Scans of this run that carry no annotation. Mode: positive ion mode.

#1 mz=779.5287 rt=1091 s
195.1482 (55), 353.2071 (60), 357.1607 (57), 357.2736 (49), 363.3032 (60), 387.2325 (54), 441.2896 (83), 541.6663 (61), 605.5130 (57), 645.0810 (55), 713.5357 (61), 776.5381 (100), 777.0579 (61), 777.5501 (80)

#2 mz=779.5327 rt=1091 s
151.0041 (89), 321.1275 (81), 325.8708 (91), 331.1087 (72), 337.1554 (75), 351.9214 (91), 373.7338 (73), 379.1750 (73), 438.2801 (73), 489.4179 (81), 535.9143 (80), 615.4909 (100), 721.4765 (100), 745.4933 (73)

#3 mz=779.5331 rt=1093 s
160.1389 (63), 226.9417 (100), 255.1542 (60), 272.2368 (71), 324.2272 (70), 327.2267 (65), 374.1071 (71), 488.9688 (64), 583.4187 (73), 615.4957 (61), 652.9961 (60), 775.5562 (66), 777.4949 (64), 777.5343 (66)

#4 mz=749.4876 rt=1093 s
106.9484 (32), 121.0964 (30), 184.0684 (80), 200.9435 (32), 241.1343 (30), 547.1181 (29), 615.4979 (41), 664.5619 (31), 685.4124 (40), 709.3773 (100), 710.3857 (65), 711.3726 (70), 712.3752 (30), 746.5704 (51)

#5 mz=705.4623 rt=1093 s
107.0801 (100), 124.9353 (77), 317.0919 (78), 323.1708 (82), 323.2639 (82), 379.2835 (73), 405.3465 (83), 427.9495 (70), 542.4307 (85), 563.4761 (68), 592.9474 (68), 669.1415 (80), 672.4767 (75), 702.5617 (77)

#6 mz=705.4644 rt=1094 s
158.9685 (10), 217.1038 (11), 262.1805 (12), 362.9352 (10), 441.3000 (11), 457.2911 (9), 507.3508 (10), 539.9720 (9), 564.4994 (9), 645.5409 (9), 660.7653 (9), 701.8129 (16), 703.5841 (10), 705.4712 (100)

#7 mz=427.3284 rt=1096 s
103.0551 (7), 110.1042 (6), 169.0681 (6), 173.0955 (6), 199.9655 (5), 313.6669 (7), 349.2605 (6), 371.1619 (6), 382.1887 (7), 385.1813 (8), 408.4381 (7), 425.2763 (8), 425.3587 (6), 427.3347 (100)

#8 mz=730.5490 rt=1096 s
184.0809 (24), 235.1695 (26), 308.8911 (27), 311.2429 (24), 380.2417 (26), 433.3563 (24), 482.0879 (27), 618.3784 (29), 661.4440 (27), 671.1924 (25), 685.4358 (48), 686.4427 (49), 711.5857 (27), 730.5588 (100)

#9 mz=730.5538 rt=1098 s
184.0799 (100), 248.1606 (60), 366.7594 (57), 441.3062 (55), 453.3117 (52), 460.9033 (53), 475.3482 (59), 578.1520 (54), 598.1274 (57), 685.4436 (67), 726.9482 (57), 727.5815 (57), 727.6312 (97), 730.5439 (61)

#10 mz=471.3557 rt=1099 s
160.9943 (6), 206.9693 (7), 265.9657 (5), 298.2762 (7), 351.1901 (9), 356.7171 (7), 399.1275 (6), 399.1712 (6), 417.2665 (6), 427.2706 (6), 469.3039 (13), 469.3366 (11), 469.4022 (7), 471.3615 (100)

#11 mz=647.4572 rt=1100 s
111.1152 (65), 185.0745 (70), 189.1639 (61), 217.1015 (86), 236.9921 (74), 261.1438 (64), 340.2947 (64), 441.2757 (100), 460.8861 (74), 564.5361 (73), 588.2410 (71), 642.9391 (64), 645.3588 (68), 645.4914 (82)

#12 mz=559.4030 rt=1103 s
106.9608 (43), 133.0865 (49), 189.1174 (43), 207.1412 (44), 245.1161 (43), 304.9708 (47), 325.3358 (43), 376.2659 (49), 389.1855 (41), 413.3361 (52), 418.1044 (42), 505.0089 (40), 557.3674 (64), 557.4312 (100)

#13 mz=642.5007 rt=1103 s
156.1369 (34), 158.9624 (36), 177.1091 (31), 283.2592 (32), 295.8029 (30), 344.3396 (36), 432.4867 (36), 510.3861 (35), 515.3669 (34), 528.5858 (38), 625.4825 (93), 626.4832 (48), 639.4043 (35), 642.5082 (100)

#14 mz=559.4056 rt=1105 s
173.1007 (97), 207.1812 (70), 279.0807 (81), 280.2756 (86), 298.1731 (67), 315.7396 (94), 349.1936 (80), 405.2184 (78), 467.9852 (72), 476.9710 (78), 542.3967 (72), 555.9903 (100), 556.4691 (78), 557.4357 (91)

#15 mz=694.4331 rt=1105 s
120.8863 (16), 207.1870 (15), 245.2314 (14), 307.1899 (14), 318.2947 (15), 487.3024 (14), 499.8248 (16), 551.4988 (100), 552.4984 (64), 553.5038 (18), 599.4960 (22), 691.4875 (57), 691.8618 (15), 692.5113 (48)

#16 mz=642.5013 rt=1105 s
73.9086 (53), 127.1475 (55), 132.9832 (63), 133.0842 (54), 239.9675 (57), 624.3867 (58), 625.4805 (100), 625.5361 (74), 635.9634 (54), 639.4081 (63), 639.5070 (63), 640.3715 (63), 640.4009 (90), 640.9269 (57)

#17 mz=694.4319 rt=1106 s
151.1534 (16), 243.1289 (15), 341.1728 (16), 435.2809 (16), 468.2779 (15), 551.5013 (100), 552.5111 (26), 553.5026 (16), 599.5133 (18), 636.6260 (15), 691.4659 (26), 691.4875 (35), 691.9448 (25), 692.4803 (35)

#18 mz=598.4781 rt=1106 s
84.8764 (46), 177.1119 (49), 181.0834 (53), 185.0745 (51), 237.1454 (55), 301.2120 (48), 339.2894 (79), 400.1937 (53), 555.3849 (45), 581.4535 (100), 582.4621 (60), 583.4501 (54), 595.5044 (52), 596.1116 (73)

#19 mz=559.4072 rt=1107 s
179.0668 (92), 207.0665 (100), 250.0453 (81), 303.2326 (83), 318.1311 (88), 327.2842 (86), 440.4492 (81), 455.3011 (88), 458.2064 (93), 464.3106 (81), 465.8946 (85), 543.8406 (83), 556.6705 (100), 557.3940 (92)

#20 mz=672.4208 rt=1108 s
223.0652 (49), 234.9740 (55), 244.1664 (57), 313.1804 (50), 326.3558 (49), 399.1390 (67), 401.3250 (49), 441.3085 (53), 501.2939 (53), 545.4989 (53), 603.4504 (62), 606.5267 (52), 647.4384 (60), 669.9370 (100)

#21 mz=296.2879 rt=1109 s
73.0861 (14), 111.0060 (14), 111.1130 (33), 114.0910 (18), 125.1302 (21), 139.1456 (17), 158.9613 (16), 170.1524 (43), 184.1687 (30), 198.1821 (29), 212.1989 (20), 226.2164 (18), 240.2326 (100), 254.2460 (18)

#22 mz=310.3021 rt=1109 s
142.1587 (17), 151.1434 (21), 170.1541 (19), 170.1956 (16), 184.1711 (19), 223.2583 (19), 241.1400 (22), 243.9486 (17), 268.2957 (100), 269.3058 (24), 270.3057 (24), 286.0527 (22), 299.8591 (20), 308.1671 (18)

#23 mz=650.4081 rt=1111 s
163.1554 (30), 217.1058 (49), 232.8980 (26), 350.2395 (27), 441.9923 (26), 487.3639 (28), 491.3530 (31), 563.4738 (33), 647.4385 (100), 647.8694 (32), 647.9388 (52), 648.2990 (30), 648.4264 (65), 648.4738 (67)

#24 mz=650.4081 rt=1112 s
206.1884 (9), 217.1075 (18), 294.1383 (9), 312.2481 (8), 339.2865 (20), 353.1025 (9), 432.3172 (12), 451.0012 (8), 467.9123 (10), 487.3070 (9), 647.4343 (21), 647.9286 (15), 648.4460 (17), 650.4178 (100)

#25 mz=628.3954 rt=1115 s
129.9865 (46), 185.0881 (51), 295.1938 (41), 311.2662 (43), 311.2946 (43), 322.2341 (45), 340.3608 (45), 349.2791 (50), 397.7289 (49), 563.4569 (89), 564.4562 (100), 624.6334 (64), 625.6296 (97), 626.4163 (69)

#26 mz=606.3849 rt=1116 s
132.9876 (17), 167.0862 (19), 173.0751 (26), 284.8187 (17), 311.2144 (19), 339.2907 (35), 344.2566 (21), 376.3121 (18), 455.2800 (16), 558.8609 (18), 561.3245 (19), 603.4069 (100), 604.4189 (34), 604.5144 (19)

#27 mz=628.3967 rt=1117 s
129.9886 (9), 173.0810 (13), 197.9634 (9), 231.1756 (9), 268.9592 (9), 302.2004 (10), 383.3251 (8), 563.4615 (23), 603.4274 (11), 625.2863 (9), 625.9095 (10), 626.3867 (9), 626.4315 (17), 628.4048 (100)

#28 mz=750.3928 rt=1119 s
173.0771 (10), 195.0007 (10), 467.3177 (9), 548.8838 (12), 561.1644 (10), 606.8945 (9), 653.3469 (9), 685.4293 (9), 695.3566 (10), 709.3771 (100), 710.3829 (66), 711.3784 (70), 712.3796 (29), 713.3758 (10)

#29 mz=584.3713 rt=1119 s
190.1588 (42), 221.1274 (47), 253.2627 (65), 254.1441 (48), 268.2874 (51), 287.1277 (42), 354.0227 (51), 383.2748 (41), 387.8944 (42), 441.2977 (44), 497.0783 (44), 547.3135 (43), 581.9153 (44), 582.3912 (100)

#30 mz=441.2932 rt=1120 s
123.1132 (63), 194.8174 (65), 252.2692 (60), 305.1594 (60), 318.0035 (68), 381.2397 (61), 398.8092 (66), 422.0450 (61), 422.8181 (98), 438.2386 (78), 438.4018 (86), 439.2699 (86), 439.3529 (60), 439.4162 (100)

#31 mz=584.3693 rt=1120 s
210.1108 (63), 250.9464 (60), 297.1771 (52), 326.3057 (49), 345.1992 (54), 374.1649 (48), 463.0423 (80), 505.4830 (48), 529.3547 (53), 541.4276 (65), 573.8998 (57), 581.4301 (48), 581.9068 (85), 582.4052 (100)

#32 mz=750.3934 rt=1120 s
68.0656 (11), 144.0948 (9), 157.0960 (9), 244.1510 (12), 271.8200 (11), 442.2988 (9), 456.2872 (9), 485.8490 (9), 629.3650 (9), 709.3777 (100), 710.3779 (54), 711.3784 (77), 712.3820 (26), 746.5658 (12)

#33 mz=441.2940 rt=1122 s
129.9865 (64), 203.0706 (63), 245.1316 (73), 275.3161 (78), 291.8112 (61), 300.1421 (92), 304.9752 (58), 395.1766 (58), 416.0678 (63), 423.3749 (72), 438.2396 (63), 438.4159 (63), 439.3099 (64), 439.3596 (100)

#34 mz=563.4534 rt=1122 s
102.0714 (40), 125.1311 (47), 150.9234 (38), 210.0733 (42), 271.2001 (39), 284.2481 (36), 310.2973 (34), 383.1347 (36), 407.6902 (40), 422.2331 (43), 447.2972 (34), 480.3412 (35), 560.3900 (60), 561.4027 (100)

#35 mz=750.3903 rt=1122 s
210.9967 (14), 217.1037 (8), 382.3326 (7), 388.2475 (7), 402.1870 (8), 441.2978 (22), 654.3243 (7), 655.3135 (8), 693.3562 (10), 709.3794 (100), 710.3837 (46), 711.3780 (58), 712.3793 (20), 747.8373 (8)

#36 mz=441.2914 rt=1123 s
144.9946 (57), 235.2549 (60), 249.1712 (73), 283.1686 (55), 315.2622 (51), 327.7815 (53), 332.9184 (60), 333.3507 (51), 381.2928 (88), 421.3524 (100), 437.2223 (61), 438.2287 (62), 439.0054 (55), 439.3666 (72)

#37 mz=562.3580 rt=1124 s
155.0767 (25), 177.1115 (26), 232.1302 (26), 253.0982 (22), 334.2708 (22), 550.0646 (23), 551.3641 (62), 551.8727 (24), 552.8924 (24), 556.6569 (23), 559.3857 (76), 559.5001 (25), 559.8839 (78), 560.3933 (100)

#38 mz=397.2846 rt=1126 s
72.9382 (54), 101.0605 (48), 179.1122 (45), 186.9776 (42), 202.1528 (44), 214.1957 (59), 263.0839 (49), 286.7167 (53), 296.2858 (52), 307.1342 (42), 327.0325 (60), 329.1271 (57), 382.3094 (45), 395.2321 (100)

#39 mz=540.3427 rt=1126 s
173.0772 (10), 254.1475 (9), 267.2682 (9), 269.2764 (10), 299.2570 (31), 300.2566 (10), 313.3076 (10), 428.2504 (10), 428.2792 (10), 438.4095 (10), 441.2960 (10), 490.8062 (9), 523.4517 (14), 540.3495 (100)

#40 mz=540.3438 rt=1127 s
46.0018 (39), 179.1814 (52), 233.0287 (42), 292.8969 (40), 299.2527 (100), 322.7453 (39), 387.3931 (39), 417.2298 (40), 458.1556 (40), 500.4614 (43), 523.4726 (41), 529.3320 (43), 529.8497 (41), 537.3391 (44)

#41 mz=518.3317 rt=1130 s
157.1284 (33), 177.1360 (31), 178.1228 (41), 236.9832 (34), 251.1895 (34), 276.1626 (41), 320.2546 (30), 366.2649 (31), 379.2966 (31), 395.2156 (33), 457.3424 (29), 498.2780 (30), 515.3615 (100), 516.3504 (34)

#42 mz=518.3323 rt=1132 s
177.1097 (46), 209.1915 (25), 284.1442 (25), 305.2777 (23), 322.2413 (27), 351.1639 (23), 366.2683 (27), 373.7147 (24), 421.2604 (26), 494.5126 (34), 507.3545 (29), 507.8586 (28), 515.3560 (100), 515.8454 (29)

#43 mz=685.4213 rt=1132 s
173.0798 (91), 210.9975 (95), 215.1989 (80), 217.1127 (78), 239.0988 (83), 265.1086 (69), 399.2109 (100), 516.2665 (86), 533.6820 (66), 603.8098 (66), 615.4944 (69), 645.9710 (66), 681.7894 (74), 683.6143 (74)

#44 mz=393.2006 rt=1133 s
151.0921 (48), 158.9598 (49), 165.1725 (56), 175.1440 (57), 185.0149 (47), 194.0818 (49), 232.9708 (47), 247.9568 (65), 294.1380 (52), 317.1734 (59), 337.1480 (51), 351.8317 (56), 380.0591 (47), 391.2432 (100)

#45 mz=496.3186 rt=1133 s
144.0733 (32), 145.8947 (29), 175.0334 (26), 177.1095 (27), 227.0304 (32), 373.7260 (26), 395.7227 (29), 455.3138 (100), 456.3135 (63), 457.1208 (26), 478.4237 (26), 478.9114 (30), 482.3018 (27), 485.3358 (26)

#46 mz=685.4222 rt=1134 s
115.8796 (72), 129.9865 (60), 144.9850 (78), 217.0569 (60), 237.1331 (57), 285.0104 (56), 300.2732 (63), 332.2686 (63), 613.3844 (60), 615.4885 (87), 616.5002 (87), 643.4036 (64), 683.4214 (100), 683.5104 (83)

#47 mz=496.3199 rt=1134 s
68.0180 (27), 121.0395 (24), 181.1396 (23), 210.1137 (23), 213.0900 (23), 276.1589 (22), 279.1537 (21), 322.2377 (46), 382.2158 (29), 385.2531 (22), 439.3182 (22), 455.3104 (100), 456.3115 (27), 494.5373 (24)

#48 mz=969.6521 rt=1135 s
173.0745 (6), 214.9215 (7), 382.8075 (6), 480.2497 (6), 511.4072 (6), 518.3488 (6), 532.9648 (6), 688.4367 (6), 723.2982 (7), 746.7382 (6), 862.8497 (6), 965.7654 (6), 967.8433 (9), 969.6635 (100)

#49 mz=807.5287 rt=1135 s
107.9656 (63), 129.9890 (79), 133.9858 (71), 146.1160 (100), 184.0713 (75), 243.2096 (74), 265.0049 (79), 334.9916 (63), 534.9195 (68), 554.3066 (65), 617.5024 (65), 662.8083 (63), 805.5099 (69), 805.6172 (65)

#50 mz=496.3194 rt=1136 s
237.1422 (21), 251.1292 (23), 254.2869 (21), 277.0227 (25), 343.8285 (26), 366.2643 (25), 374.0185 (22), 425.3634 (24), 455.3103 (100), 456.3189 (42), 457.3250 (40), 477.4315 (37), 485.8357 (40), 493.8483 (39)

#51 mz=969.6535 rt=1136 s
137.1303 (80), 158.9573 (75), 173.0718 (67), 301.1394 (69), 349.1822 (70), 357.0853 (75), 432.9087 (70), 538.3774 (67), 563.4633 (84), 614.8442 (73), 686.4326 (100), 965.1342 (69), 966.8331 (72), 967.3058 (70)

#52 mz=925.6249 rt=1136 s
185.8958 (6), 261.1270 (6), 384.9991 (6), 563.4655 (7), 631.3486 (6), 677.9597 (6), 790.0131 (11), 791.0200 (8), 819.7509 (6), 878.5775 (6), 922.0093 (100), 923.0104 (34), 923.8006 (7), 924.0266 (11)

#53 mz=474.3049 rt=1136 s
221.1374 (52), 275.2962 (41), 295.0774 (32), 313.3108 (40), 350.6864 (60), 353.2555 (42), 362.2225 (46), 453.4386 (34), 463.3205 (43), 464.3279 (38), 471.2889 (42), 471.3328 (100), 472.3299 (83), 472.3832 (36)

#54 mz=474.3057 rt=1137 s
155.0939 (56), 177.1145 (66), 199.1218 (67), 244.8449 (67), 322.7450 (80), 336.2239 (62), 351.2009 (61), 362.7151 (68), 371.1677 (66), 423.3788 (67), 463.3161 (64), 464.8125 (61), 471.3253 (100), 472.3198 (80)

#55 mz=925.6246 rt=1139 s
130.0297 (5), 214.9683 (6), 273.0685 (6), 469.2835 (8), 515.9682 (6), 563.4734 (10), 677.9737 (7), 789.9868 (7), 889.4672 (5), 921.8470 (8), 922.0140 (100), 923.0109 (38), 923.8509 (5), 924.0084 (6)

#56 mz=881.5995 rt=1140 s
173.0695 (9), 203.0198 (11), 213.1281 (9), 217.1049 (100), 218.1072 (15), 229.1681 (10), 277.9084 (10), 282.0247 (10), 290.8501 (14), 337.1397 (15), 635.7633 (10), 814.6201 (10), 825.4265 (10), 879.8223 (19)

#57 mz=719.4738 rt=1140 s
175.1495 (51), 181.9498 (54), 287.1855 (48), 354.9452 (55), 367.2177 (47), 385.2340 (46), 432.3008 (51), 495.2705 (48), 563.4668 (100), 583.6935 (45), 663.4465 (72), 664.4443 (56), 715.6220 (52), 717.5934 (78)

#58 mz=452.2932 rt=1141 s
123.9939 (41), 173.0758 (47), 188.0543 (39), 210.1168 (51), 256.2589 (42), 258.1934 (46), 275.1646 (38), 329.7704 (47), 361.8860 (52), 385.1793 (71), 396.3611 (39), 441.3109 (100), 441.8296 (44), 449.8059 (43)

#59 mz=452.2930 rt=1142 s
175.1440 (100), 233.1775 (87), 238.2439 (77), 267.1281 (86), 301.1429 (96), 315.1562 (71), 317.9325 (73), 386.1717 (71), 392.2147 (79), 425.7536 (82), 428.9218 (79), 435.3278 (89), 442.3057 (80), 450.2910 (75)

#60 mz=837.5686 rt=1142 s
144.1067 (20), 173.0775 (100), 201.0675 (23), 254.9635 (21), 301.1360 (21), 330.2437 (20), 401.9675 (21), 455.3056 (21), 481.3806 (20), 563.4713 (20), 568.9570 (19), 759.0480 (21), 833.6840 (20), 834.5803 (27)

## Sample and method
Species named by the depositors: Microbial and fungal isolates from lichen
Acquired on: maXis
Material: agar culture extract
Title: Lichen isolates
